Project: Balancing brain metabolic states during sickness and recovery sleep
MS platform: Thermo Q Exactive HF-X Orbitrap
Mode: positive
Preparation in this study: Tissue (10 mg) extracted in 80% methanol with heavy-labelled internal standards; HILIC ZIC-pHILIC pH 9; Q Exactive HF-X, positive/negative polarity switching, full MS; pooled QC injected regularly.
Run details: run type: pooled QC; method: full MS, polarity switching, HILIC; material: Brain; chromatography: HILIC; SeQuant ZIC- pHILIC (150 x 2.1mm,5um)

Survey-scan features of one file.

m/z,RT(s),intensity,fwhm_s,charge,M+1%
128.1071,17,7.3e6,5,-,-
128.1070,28,7.8e6,14,-,-
124.0870,32,7.8e6,9,-,-
128.1070,38,7.6e6,14,-,-
124.0870,50,9.2e6,31,-,-
114.0914,50,7.7e6,6,-,-
128.1069,52,8.0e6,34,-,-
104.0706,52,7.0e6,31,-,-
114.0914,65,8.9e6,9,-,-
124.0869,68,8.4e6,43,-,-
212.0950,72,4.1e7,72,-,-
836.5430,76,1.3e7,8,1,52
272.2218,79,1.1e7,7,1,16
748.5269,81,1.0e7,7,1,44
792.5531,81,9.7e6,7,1,57
768.5532,81,8.1e6,7,1,41
764.5221,81,7.8e6,8,1,55
473.1916,82,5.5e7,8,1,24
637.3049,82,3.3e7,8,1,36
654.3315,82,2.4e7,7,1,34
529.2542,82,1.1e7,8,1,27
776.2317,82,1.1e7,8,1,66
585.3167,82,7.3e6,9,1,41
714.4682,83,3.6e8,8,1,45
628.1944,83,3.1e7,8,1,47
702.2131,83,2.3e7,8,1,57
554.1756,83,2.3e7,9,1,40
355.0696,83,2.2e7,9,-,-
307.1286,83,1.8e7,8,1,16
730.4630,83,1.4e7,9,1,44
445.1197,83,1.4e7,9,1,24
372.0998,83,1.1e7,9,1,9
119.0852,83,8.7e6,4,-,-
79.3845,83,6.9e6,8,-,-
371.1009,84,5.2e7,9,-,-
223.0636,84,3.9e7,11,1,6
79.3838,84,1.0e7,6,-,-
373.0979,84,9.2e6,8,1,14
480.1569,84,8.0e6,9,1,35
463.1301,84,6.8e6,9,1,29
297.0822,86,2.0e7,10,1,6
299.0616,86,8.5e6,10,-,-
225.0428,86,6.8e6,11,-,-
341.3047,87,9.0e7,19,1,21
359.3152,87,8.4e7,20,1,19
376.3418,87,6.8e7,22,1,22
451.3179,87,3.6e7,17,1,25
267.2680,87,1.9e7,9,1,19
313.2734,87,8.6e6,20,1,22
284.2544,87,7.9e6,14,-,-
832.5845,87,7.2e6,11,1,47
331.2839,87,7.0e6,20,-,-
806.5687,88,3.5e7,12,1,47
810.6003,88,1.7e7,12,1,51
808.5853,88,1.3e7,13,1,59
107.0855,88,1.1e7,6,-,-
301.3211,88,6.1e6,21,-,-
760.5844,89,1.3e8,13,1,46
782.5687,89,4.7e7,13,1,46
734.5692,89,1.6e7,13,1,39
732.5532,89,1.2e7,14,1,53
788.6160,89,1.2e7,13,1,53
786.6002,89,1.1e7,14,1,56
758.5686,89,1.1e7,12,1,40
91.0542,90,1.3e7,16,1,7
355.2840,90,9.3e6,16,1,24
326.3243,90,8.0e6,21,1,15
454.2908,90,6.9e6,19,1,33
284.2945,91,1.7e9,20,1,20
415.2111,91,6.7e8,16,1,27
119.0855,91,1.2e8,14,1,11
135.0804,91,3.1e7,16,1,9
71.0723,91,1.6e7,13,-,-
71.0729,91,1.3e7,17,-,-
285.2941,91,8.3e6,14,-,-
432.2377,92,3.1e8,16,1,24
567.5819,92,1.3e8,17,1,39
298.2738,92,4.0e7,12,1,17
281.1383,92,3.5e7,16,1,18
103.8011,92,6.4e6,16,-,-
325.3210,93,3.7e7,21,-,-
282.2792,93,3.6e7,17,1,17
539.5506,93,2.3e7,14,1,37
729.5896,93,8.0e6,14,1,45
256.2633,95,1.5e8,18,1,16
284.2871,95,1.2e7,18,1,18
192.1149,95,1.0e7,10,1,12
228.1957,96,7.9e6,12,1,19
526.2924,98,9.2e6,12,1,32
284.2573,99,8.0e6,20,-,-
284.3307,100,6.4e6,18,-,-
284.3062,101,7.4e6,20,-,-
302.1959,102,2.6e7,8,1,13
359.2172,102,6.3e6,7,1,19
426.3573,103,9.9e6,10,1,29
71.0730,103,8.8e6,9,-,-
174.1488,105,6.0e7,10,1,8
400.3417,105,1.2e7,9,1,26
522.3550,106,4.8e7,8,1,24
524.3707,106,2.8e7,9,1,26
496.3392,107,1.5e8,6,1,26
372.3104,107,1.4e7,6,1,19
420.2587,107,6.4e6,7,1,18
216.1957,108,5.0e7,6,1,10
239.1487,108,1.1e7,4,-,-
239.1389,108,7.4e6,9,1,11
256.1752,108,6.7e6,3,-,-
192.1594,109,4.6e8,4,1,10
220.1179,109,3.8e7,3,-,-
266.1513,109,3.7e7,3,1,11
124.0869,109,2.9e7,6,1,5
128.1069,109,2.4e7,4,1,6
98.0713,109,1.8e7,4,-,-
195.1226,109,1.4e7,4,-,-
247.1664,109,1.2e7,4,-,-
132.1019,109,8.3e6,4,-,-
101.0709,109,6.9e6,4,-,-
125.0709,110,2.3e7,4,-,-
104.0705,110,2.0e7,3,-,-
114.0913,110,1.1e7,44,-,-
246.2061,110,7.9e6,12,-,-
181.0259,111,3.0e7,29,1,5
190.1073,111,2.7e7,7,1,8
198.0524,111,1.3e7,6,1,5
171.1127,112,3.1e7,9,1,8
212.0949,114,1.9e8,15,1,7
104.0705,114,3.3e7,7,1,4
194.0844,114,2.1e7,15,1,7
118.0861,114,1.3e7,17,1,5
123.0551,118,3.3e7,6,-,-
114.0912,119,8.6e6,10,-,-
123.0552,124,4.1e7,8,-,-
192.1594,125,2.8e7,9,-,-
194.0845,127,7.5e6,15,-,-
123.0552,129,4.8e7,4,1,6
149.0233,129,7.0e6,18,-,-
114.0913,134,8.4e6,9,-,-
123.0552,135,6.5e7,12,-,-
198.0525,135,1.1e7,28,-,-
144.9821,135,7.6e6,15,1,3
181.0259,139,2.2e7,9,-,-
149.0233,143,6.3e6,40,-,-
181.0260,148,1.6e7,9,-,-
128.1069,148,1.0e7,10,-,-
124.0869,152,1.3e7,10,-,-
123.0553,154,7.1e7,7,-,-
246.2062,154,8.4e6,18,-,-
123.0552,160,7.8e7,6,1,7
83.0603,162,8.1e6,8,-,-
114.0913,163,9.6e6,35,-,-
124.0869,164,3.4e7,12,1,6
181.0259,165,1.4e7,6,-,-
246.2062,167,1.8e7,13,1,12
239.1388,167,6.7e6,9,-,-
83.0603,171,2.0e7,8,1,4
128.1069,171,1.9e7,25,-,-
98.0712,171,1.6e7,8,-,-
112.0869,171,1.2e7,8,1,4
110.0712,171,8.6e6,4,-,-
126.1025,171,7.5e6,8,-,-
151.0978,171,7.4e6,3,-,-
122.0713,171,6.1e6,4,-,-
202.1800,174,6.2e8,4,1,12
239.1388,174,1.4e7,7,1,10
248.2218,174,1.3e7,8,1,14
124.0869,175,9.4e7,8,1,5
496.3392,175,5.2e7,6,1,27
522.3549,175,9.2e6,11,1,30
202.1800,176,3.4e9,3,1,2
123.0552,176,1.3e9,4,1,1
203.1832,176,4.3e8,3,1,5
266.1513,176,6.8e7,4,1,10
102.0913,176,6.3e7,4,1,6
125.0709,176,3.2e7,3,-,-
247.1663,176,1.3e7,4,1,10
84.0807,176,8.9e6,4,-,-
123.0552,177,8.9e8,3,1,10
153.0658,179,1.4e7,6,-,-
220.1178,180,2.6e7,4,-,-
118.0862,181,8.7e6,9,1,5
123.0553,182,9.6e7,4,-,-
149.0233,188,6.5e6,61,-,-
124.0869,190,9.9e6,7,-,-
220.1178,191,5.4e7,19,1,10
128.1069,197,8.0e6,7,-,-
123.0552,197,7.3e6,3,-,-
124.0869,199,8.6e6,7,-,-
124.0869,202,9.5e6,19,-,-
128.1069,202,8.1e6,4,-,-
114.0913,203,7.7e6,9,-,-
104.0705,204,7.2e6,4,-,-
114.0913,208,7.7e6,6,-,-
104.0705,210,7.9e6,13,-,-
128.1069,211,7.6e6,18,-,-
128.1069,221,8.0e6,7,-,-
136.0617,227,7.9e6,7,-,-
104.0705,228,7.3e6,18,-,-
128.1069,229,7.9e6,5,-,-
124.0869,231,9.1e6,6,-,-
114.0914,231,7.4e6,6,-,-
114.0913,236,8.2e6,7,-,-
268.1037,237,4.1e8,6,-,-
136.0618,237,7.1e7,6,-,-
128.1069,237,9.0e6,16,-,-
124.0869,238,1.1e7,11,-,-
114.0913,239,8.8e6,8,-,-
268.1037,243,5.9e8,11,1,11
136.0617,243,1.1e8,3,1,5
269.1016,243,9.0e6,16,1,8
479.1913,243,8.4e6,16,1,14
136.0618,245,1.0e8,16,1,5
124.0869,249,1.0e7,10,-,-
114.0662,251,1.4e7,3,-,-
114.0662,253,3.1e7,7,-,-
128.1069,255,8.9e6,7,-,-
114.0913,257,8.2e6,15,-,-
114.0662,258,6.0e7,10,1,4
124.0869,258,1.1e7,10,-,-
137.0808,262,4.0e7,6,-,-
119.0702,262,6.3e6,6,-,-
154.1073,264,1.5e7,6,-,-
101.0597,264,1.0e7,6,-,-
128.1069,265,9.1e6,35,-,-
83.0490,267,1.4e7,8,-,-
114.0912,267,8.1e6,10,-,-
104.0705,269,9.4e6,11,1,5
101.0596,271,3.7e7,7,-,-
71.0491,271,1.2e7,4,-,-
137.0808,272,2.3e8,9,-,-
119.0702,272,3.9e7,6,-,-
83.0491,272,1.9e7,6,-,-
114.0913,273,8.3e6,8,-,-
104.0705,274,1.1e7,10,-,-
154.1073,275,7.7e7,15,1,0
119.0702,275,4.8e7,9,1,5
101.0596,275,4.5e7,3,1,5
83.0491,275,2.3e7,13,1,6
138.0841,275,1.6e7,18,1,1
137.0808,276,2.7e8,9,1,0
101.0596,278,4.1e7,4,1,6
281.1398,278,2.3e7,12,1,9
298.1663,278,6.2e6,20,1,10
119.0703,280,3.7e7,7,-,-
104.0705,282,1.1e7,16,-,-
154.1073,284,4.7e7,7,-,-
104.0705,284,8.5e6,3,-,-
124.0869,287,9.3e6,12,-,-
119.0703,289,1.6e7,7,-,-
197.1131,289,9.5e6,7,1,6
121.0719,290,1.8e7,5,-,-
114.0913,292,7.9e6,18,-,-
121.0719,296,7.0e7,3,-,-
137.0458,298,2.3e7,9,-,-
121.0719,300,8.2e7,7,1,2
120.0808,300,6.7e6,6,-,-
121.0720,304,7.6e7,9,1,2
137.0458,304,5.8e7,10,-,-
128.1069,305,9.7e6,16,-,-
129.1046,307,2.2e7,7,-,-
120.0808,307,2.2e7,11,1,5
114.0913,307,8.0e6,10,-,-
124.0869,308,9.8e6,21,-,-
137.0458,310,5.8e7,9,1,5
124.0870,310,8.8e6,8,-,-
166.0862,311,5.3e7,16,1,0
120.0807,311,2.3e7,14,1,8
176.1134,314,8.5e7,18,1,0
129.1046,314,3.3e7,8,-,-
175.1101,314,6.4e6,12,-,-
137.0457,317,4.3e7,7,-,-
166.0862,318,3.5e7,10,-,-
124.0869,319,1.1e7,8,-,-
114.0913,319,8.8e6,10,-,-
104.0705,321,9.5e6,5,-,-
129.1046,323,1.5e7,6,-,-
128.1069,328,7.0e6,5,-,-
124.0869,331,8.9e6,24,-,-
104.0705,333,1.1e7,15,-,-
114.0913,334,7.9e6,8,-,-
118.0862,339,8.7e6,11,-,-
104.0705,340,1.3e7,13,-,-
128.1069,341,7.5e6,29,-,-
189.0869,341,7.5e6,34,1,7
132.1019,342,6.8e6,10,-,-
114.0913,344,8.6e6,16,-,-
118.0862,349,2.3e7,6,-,-
171.1127,349,7.8e6,33,-,-
104.0705,350,1.4e7,6,-,-
139.1190,351,4.1e7,8,-,-
132.1018,352,3.9e7,3,-,-
114.0913,352,8.5e6,6,-,-
124.0869,353,8.0e6,6,-,-
194.0845,353,6.9e6,26,-,-
204.1229,355,1.5e8,10,-,-
118.0862,355,4.8e7,7,-,-
92.1102,355,6.9e6,7,-,-
118.0862,358,6.5e7,3,-,-
139.1190,358,6.2e7,9,1,0
86.0964,359,9.5e6,10,1,6
92.1101,360,9.0e6,7,-,-
118.0861,361,8.1e7,7,1,0
204.1229,363,2.8e8,12,1,10
132.1018,363,7.3e7,17,-,-
118.0862,364,7.4e7,9,1,0
114.0913,364,9.2e6,10,-,-
92.1102,365,8.5e6,8,-,-
137.0457,368,2.2e7,5,1,17
118.0861,369,5.0e7,9,-,-
104.0705,370,1.6e7,5,-,-
92.1102,370,6.9e6,5,-,-
137.0457,375,1.3e8,3,-,-
269.0876,375,3.8e7,7,1,12
137.0457,377,1.5e8,12,-,-
140.0817,379,1.1e7,7,-,-
124.0869,379,1.0e7,15,-,-
98.0712,379,8.5e6,5,-,-
137.0819,379,8.1e6,5,-,-
126.0661,379,7.3e6,6,-,-
84.0556,379,6.6e6,6,-,-
110.0712,379,6.4e6,5,-,-
112.0868,379,6.2e6,5,-,-
139.1190,382,6.4e7,16,-,-
92.1101,382,1.4e7,14,-,-
171.1127,382,8.2e6,15,-,-
156.0720,383,3.2e7,5,-,-
150.0583,383,2.2e7,5,-,-
138.0489,386,1.1e7,16,-,-
114.0913,386,8.6e6,10,-,-
150.0583,391,5.6e7,6,1,6
138.0486,391,1.6e7,10,1,9
194.0845,391,1.0e7,36,-,-
133.0317,391,8.9e6,10,1,5
124.0869,391,6.5e6,9,-,-
156.0720,392,1.0e8,15,1,0
138.0548,393,8.3e6,12,1,7
114.0913,395,9.0e6,19,-,-
171.1128,395,8.9e6,33,-,-
104.0705,402,1.7e7,17,-,-
104.0706,405,1.8e7,14,-,-
104.0706,407,1.7e7,3,-,-
112.0505,407,1.4e7,5,-,-
205.0972,411,2.6e7,10,1,11
112.0505,411,2.5e7,9,1,5
188.0706,411,2.2e7,10,1,11
244.0927,412,1.8e7,10,1,9
114.0914,418,8.3e6,8,-,-
124.0999,422,2.2e7,5,-,-
212.0950,423,1.5e8,85,-,-
214.0907,423,6.9e6,47,-,-
118.0862,425,6.4e7,8,-,-
118.0862,426,8.0e7,5,1,6
124.1000,427,5.7e7,10,-,-
77.0912,427,8.6e6,10,-,-
171.1127,427,8.5e6,10,-,-
118.0862,428,8.1e7,8,1,0
194.0845,428,1.1e7,7,-,-
214.0907,428,7.7e6,7,-,-
130.0862,429,1.3e7,9,1,5
116.0706,431,1.2e7,3,-,-
122.0840,432,1.7e7,5,-,-
194.0845,434,1.0e7,15,-,-
122.0843,435,9.2e7,7,-,-
104.0705,435,2.0e7,15,-,-
149.0233,435,7.6e6,203,-,-
116.0705,437,1.7e8,5,-,-
116.0705,438,2.2e8,5,-,-
116.0706,440,3.0e8,5,1,6
122.0843,440,2.4e8,8,1,0
121.0811,442,6.4e6,10,-,-
116.0705,443,3.0e8,7,1,6
70.0651,443,9.2e6,7,1,3
122.0843,444,2.4e8,8,1,0
170.0924,447,7.6e6,10,1,7
194.0846,449,8.7e6,11,-,-
149.0234,449,7.4e6,9,-,-
162.1124,451,5.0e7,5,1,3
104.0706,452,2.7e7,6,-,-
114.0914,454,9.3e6,8,-,-
118.0862,454,8.1e6,23,-,-
171.1128,454,7.9e6,18,-,-
104.0706,455,2.8e7,5,-,-
152.0567,455,1.1e7,8,1,5
284.0986,456,1.0e7,10,1,9
160.1333,460,1.2e7,5,-,-
165.0545,460,6.2e6,5,-,-
162.1124,461,5.3e8,10,1,0
163.1156,461,4.1e7,10,1,3
194.0845,461,9.2e6,5,-,-
171.1127,461,8.0e6,50,-,-
182.0812,463,6.6e7,10,1,11
184.0878,463,6.3e7,10,1,7
145.0996,463,1.2e7,10,1,3
165.0546,463,9.0e6,8,1,11
214.0907,463,8.1e6,62,-,-
247.0575,463,6.9e6,10,1,6
192.1083,464,7.7e7,8,-,-
161.0922,464,3.1e7,8,1,3
138.0824,464,1.1e7,8,1,6
167.0613,464,9.4e6,10,1,7
146.1175,465,4.8e7,6,1,7
